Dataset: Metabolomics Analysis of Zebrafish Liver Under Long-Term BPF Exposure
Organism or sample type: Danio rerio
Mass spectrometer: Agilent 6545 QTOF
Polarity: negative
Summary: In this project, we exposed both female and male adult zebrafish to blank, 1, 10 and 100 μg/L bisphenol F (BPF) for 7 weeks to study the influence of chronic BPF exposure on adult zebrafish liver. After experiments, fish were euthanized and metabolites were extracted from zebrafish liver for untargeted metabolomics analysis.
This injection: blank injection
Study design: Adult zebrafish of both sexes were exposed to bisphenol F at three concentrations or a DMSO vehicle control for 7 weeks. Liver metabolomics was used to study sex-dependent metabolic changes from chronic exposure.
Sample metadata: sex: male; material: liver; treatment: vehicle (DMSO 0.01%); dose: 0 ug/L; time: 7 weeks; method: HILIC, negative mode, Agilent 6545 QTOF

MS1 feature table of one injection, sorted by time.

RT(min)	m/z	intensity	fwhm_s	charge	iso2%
5.32	105.9	3.1e2	16	-	-
5.33	212.1	3.7e2	7	-	-
5.42	140.1	4.0e2	25	-	-
5.48	256.2	3.1e2	8	-	-
5.50	130.0	3.4e2	13	-	-
5.52	560.9	3.6e2	57	-	-
5.53	140.1	4.1e2	41	-	-
5.53	145.0	2.9e2	10	-	-
5.55	190.0	3.7e2	31	-	-
5.65	85.0	3.8e2	11	-	-
5.65	143.1	3.3e2	50	-	-
5.66	105.9	3.8e2	13	-	-
5.68	185.0	3.9e2	6	-	-
5.68	377.0	3.6e2	6	-	-
5.70	402.0	3.8e2	7	-	-
5.71	307.0	3.9e2	7	-	-
5.81	455.1	3.9e2	4	-	-
5.83	157.1	3.1e2	28	-	-
5.85	344.1	3.6e2	5	-	-
5.85	173.0	3.3e2	28	-	-
5.88	105.9	3.6e2	56	-	-
5.88	417.2	2.8e2	9	-	-
5.90	225.1	4.0e2	24	-	-
5.90	473.2	3.6e2	11	-	-
5.90	169.1	3.6e2	10	-	-
5.90	439.0	3.4e2	7	-	-
5.91	201.0	4.0e2	24	-	-
5.91	463.1	3.3e2	20	-	-
5.93	311.2	3.0e2	14	-	-
5.95	107.0	3.5e2	9	-	-
5.95	95.0	3.4e2	6	-	-
5.96	245.1	4.1e2	10	-	-
5.98	242.1	3.2e2	13	-	-
6.01	232.9	2.8e2	7	-	-
6.05	101.0	4.0e2	12	-	-
6.05	292.1	3.8e2	4	-	-
6.08	146.0	3.7e2	4	-	-
6.08	271.0	3.1e2	7	-	-
6.31	560.9	2.6e2	8	-	-
6.44	215.1	2.3e2	10	-	-
6.49	128.0	4.1e2	6	-	-
6.49	143.1	3.6e2	14	-	-
6.49	87.0	2.6e2	11	-	-
6.53	237.1	3.2e2	25	-	-
6.56	165.0	4.0e2	27	-	-
6.56	121.0	3.2e2	26	-	-
6.56	85.0	2.9e2	9	-	-
6.56	111.0	2.5e2	8	-	-
6.59	293.2	3.3e2	18	-	-
6.59	101.0	3.3e2	21	-	-
6.63	89.0	2.8e2	9	-	-
6.64	157.1	2.8e2	25	-	-
6.66	101.0	3.8e2	12	-	-
6.66	157.1	2.8e2	9	-	-
6.73	173.0	3.7e2	11	-	-
6.78	188.1	3.5e2	5	-	-
6.78	344.9	3.2e2	4	-	-
6.81	382.6	3.2e2	5	-	-
6.83	152.5	2.7e2	6	-	-
6.89	85.0	2.7e2	8	-	-
6.91	809.2	4.2e2	4	-	-
6.91	261.0	2.9e2	7	-	-
6.92	267.1	3.2e2	4	-	-
6.96	171.0	3.0e2	9	-	-
7.01	250.1	3.5e2	4	-	-
7.06	115.1	4.1e2	68	-	-
7.07	160.1	3.8e2	5	-	-
7.07	143.1	3.3e2	33	-	-
7.14	293.2	3.7e2	22	-	-
7.14	79.0	3.7e2	11	-	-
7.19	209.0	3.5e2	5	-	-
7.22	175.0	3.8e2	24	-	-
7.24	237.1	3.1e2	6	-	-
7.27	649.2	3.6e2	4	-	-
7.27	339.9	3.1e2	22	-	-
7.37	298.1	3.7e2	4	-	-
7.44	191.0	4.0e2	21	-	-
7.47	307.0	3.9e2	7	-	-
7.52	252.9	3.5e2	7	-	-
7.62	222.0	4.0e2	6	-	-
7.62	106.0	3.9e2	26	-	-
7.62	196.9	3.2e2	10	-	-
7.64	140.0	3.6e2	7	-	-
7.65	81.0	3.4e2	14	-	-
7.79	330.9	2.4e2	6	-	-
7.80	315.0	3.2e2	7	-	-
7.82	445.1	3.2e2	4	-	-
7.84	147.0	3.3e2	13	-	-
7.87	367.0	3.1e2	4	-	-
7.97	362.1	3.8e2	4	-	-
8.00	143.9	3.9e2	12	-	-
8.00	528.0	3.1e2	8	-	-
8.02	85.0	3.4e2	23	-	-
8.07	143.1	3.3e2	24	-	-
8.17	129.0	4.0e2	5	-	-
8.17	87.0	3.0e2	6	-	-
8.33	157.1	2.7e2	5	-	-
8.47	85.0	3.3e2	9	-	-
8.50	200.9	4.0e2	4	-	-
8.50	298.9	3.3e2	4	-	-
8.67	115.1	4.0e2	28	-	-
8.67	85.0	3.3e2	11	-	-
8.80	228.9	3.2e2	9	-	-
8.80	166.1	2.7e2	6	-	-
9.06	97.0	3.8e2	11	-	-
9.18	85.0	3.1e2	12	-	-
9.20	97.0	3.8e2	6	-	-
9.21	143.1	2.9e2	11	-	-
9.26	97.0	4.0e2	10	-	-
9.43	339.9	2.6e2	5	-	-
9.45	97.0	3.3e2	8	-	-
9.48	191.0	2.9e2	22	-	-
9.61	123.0	2.7e2	7	-	-
9.64	145.0	2.9e2	11	-	-
9.84	339.9	3.0e2	20	-	-
9.91	238.9	3.7e2	6	-	-
9.93	191.0	3.9e2	21	-	-
10.08	157.1	2.7e2	7	-	-
10.26	85.0	2.7e2	10	-	-
10.32	157.1	2.6e2	11	-	-
10.34	191.0	3.1e2	17	-	-
10.36	115.1	3.5e2	69	-	-
10.59	339.9	2.9e2	43	-	-
10.72	560.9	2.7e2	17	-	-
10.74	191.0	3.0e2	6	-	-
10.85	157.1	2.8e2	23	-	-
11.10	115.1	3.4e2	15	-	-
11.32	116.9	2.9e2	22	-	-
11.42	115.1	2.8e2	13	-	-
11.63	250.0	3.0e2	7	-	-
11.75	115.1	2.7e2	19	-	-
11.82	97.0	3.1e2	12	-	-
11.87	339.9	2.5e2	9	-	-
11.93	97.0	4.0e2	7	-	-
12.15	97.0	3.0e2	7	-	-
12.21	115.1	3.0e2	8	-	-
12.38	97.0	3.9e2	57	-	-
12.46	115.1	3.0e2	12	-	-
12.56	107.9	2.1e2	6	-	-
12.63	250.0	2.4e2	11	-	-
12.76	115.1	3.3e2	8	-	-
13.14	293.2	4.0e2	268	-	-
13.26	85.0	2.5e2	7	-	-
13.41	97.0	3.3e2	11	-	-
13.41	115.1	3.1e2	10	-	-
13.56	293.2	3.1e2	18	-	-
14.40	133.0	2.9e2	10	-	-
14.55	293.2	3.1e2	25	-	-
15.25	133.0	2.9e2	8	-	-
15.98	107.9	2.8e2	4	-	-
16.03	85.0	3.3e2	7	-	-
16.14	281.0	3.3e2	30	-	-
16.16	196.0	3.1e2	21	-	-
16.18	183.0	3.3e2	38	-	-
16.19	325.0	3.2e2	21	-	-
16.23	415.0	2.6e2	15	-	-
16.26	85.0	2.7e2	7	-	-
16.29	246.0	2.7e2	16	-	-
16.43	103.0	3.2e2	23	-	-
16.43	85.0	2.7e2	9	-	-
16.48	491.0	3.0e2	41	-	-
16.71	103.0	3.6e2	14	-	-
16.73	265.0	2.8e2	10	-	-
16.78	196.0	3.1e2	20	-	-
17.15	183.0	2.6e2	14	-	-
17.15	491.0	2.5e2	4	-	-
17.18	103.0	3.4e2	40	-	-
17.18	196.0	3.0e2	20	-	-
17.20	95.0	3.0e2	6	-	-
17.21	85.0	2.8e2	8	-	-
17.48	491.0	2.8e2	13	-	-
17.53	85.0	3.3e2	13	-	-
17.61	281.0	3.3e2	16	-	-
17.63	491.0	2.8e2	26	-	-
17.65	325.0	2.9e2	43	-	-
17.68	85.0	3.0e2	21	-	-
17.70	957.0	2.3e2	10	-	-
17.75	265.0	2.7e2	14	-	-
17.76	183.0	2.8e2	17	-	-
17.90	281.0	3.0e2	17	-	-
17.91	325.0	2.9e2	8	-	-
18.05	103.0	3.1e2	7	-	-
18.20	265.0	2.8e2	14	-	-
18.21	103.0	3.4e2	9	-	-
18.25	196.0	3.4e2	51	-	-
18.25	281.0	3.1e2	10	-	-
18.28	95.0	3.2e2	10	-	-
18.40	103.0	3.2e2	26	-	-
18.56	491.0	3.0e2	12	-	-
18.58	95.0	2.7e2	9	-	-
18.60	325.0	3.0e2	33	-	-
18.60	196.0	3.0e2	20	-	-
18.63	246.0	3.3e2	24	-	-
18.96	95.0	3.8e2	47	-	-
19.03	103.0	3.0e2	19	-	-
19.06	281.0	2.8e2	8	-	-
19.11	85.0	3.3e2	24	-	-
19.11	491.0	2.7e2	13	-	-
19.33	196.0	3.6e2	36	-	-
19.45	103.0	3.4e2	53	-	-
19.58	246.0	3.3e2	9	-	-
19.61	491.0	3.1e2	22	-	-
19.80	85.0	3.6e2	11	-	-
19.81	196.0	3.3e2	13	-	-
19.90	246.0	2.6e2	4	-	-
19.93	984.0	3.7e2	271	-	-
19.96	85.0	3.6e2	21	-	-
20.16	325.0	2.8e2	14	-	-
20.20	491.0	3.3e2	41	-	-
20.40	281.0	3.1e2	10	-	-
20.47	95.0	2.9e2	11	-	-
20.73	325.0	2.9e2	14	-	-
20.83	85.0	2.5e2	5	-	-
20.87	246.0	2.6e2	11	-	-
20.88	95.0	2.8e2	11	-	-
20.95	196.0	3.1e2	27	-	-
21.03	85.0	3.1e2	16	-	-
21.17	103.0	3.1e2	51	-	-
21.27	325.0	3.1e2	10	-	-
21.35	495.0	2.7e2	11	-	-
21.37	95.0	3.3e2	19	-	-
21.58	249.0	3.3e2	57	-	-
21.60	103.0	4.0e2	33	-	-
21.67	491.0	2.9e2	11	-	-
21.77	281.0	3.4e2	85	-	-
22.02	415.0	2.9e2	9	-	-
22.07	196.0	3.5e2	18	-	-
22.20	246.0	2.8e2	6	-	-
22.22	85.0	3.4e2	93	-	-
22.30	103.0	4.0e2	41	-	-
22.35	246.0	2.6e2	14	-	-
22.65	246.0	2.7e2	12	-	-
22.72	196.0	3.2e2	45	-	-
22.75	249.0	3.7e2	75	-	-
22.75	95.0	3.3e2	27	-	-
22.82	183.0	2.4e2	8	-	-
22.97	491.0	2.6e2	23	-	-
23.02	281.0	3.4e2	59	-	-
23.05	325.0	3.1e2	24	-	-
23.07	85.0	4.0e2	27	-	-
23.10	95.0	3.1e2	11	-	-
23.17	246.0	2.9e2	25	-	-
23.23	196.0	3.7e2	18	-	-
23.33	95.0	3.7e2	27	-	-
23.45	265.0	3.2e2	9	-	-
23.45	495.0	2.8e2	9	-	-
23.52	129.0	3.1e2	31	-	-
23.64	281.0	3.5e2	35	-	-
23.67	103.0	2.8e2	16	-	-
23.79	495.0	2.9e2	8	-	-
23.87	196.0	3.0e2	7	-	-
23.89	85.0	2.8e2	6	-	-
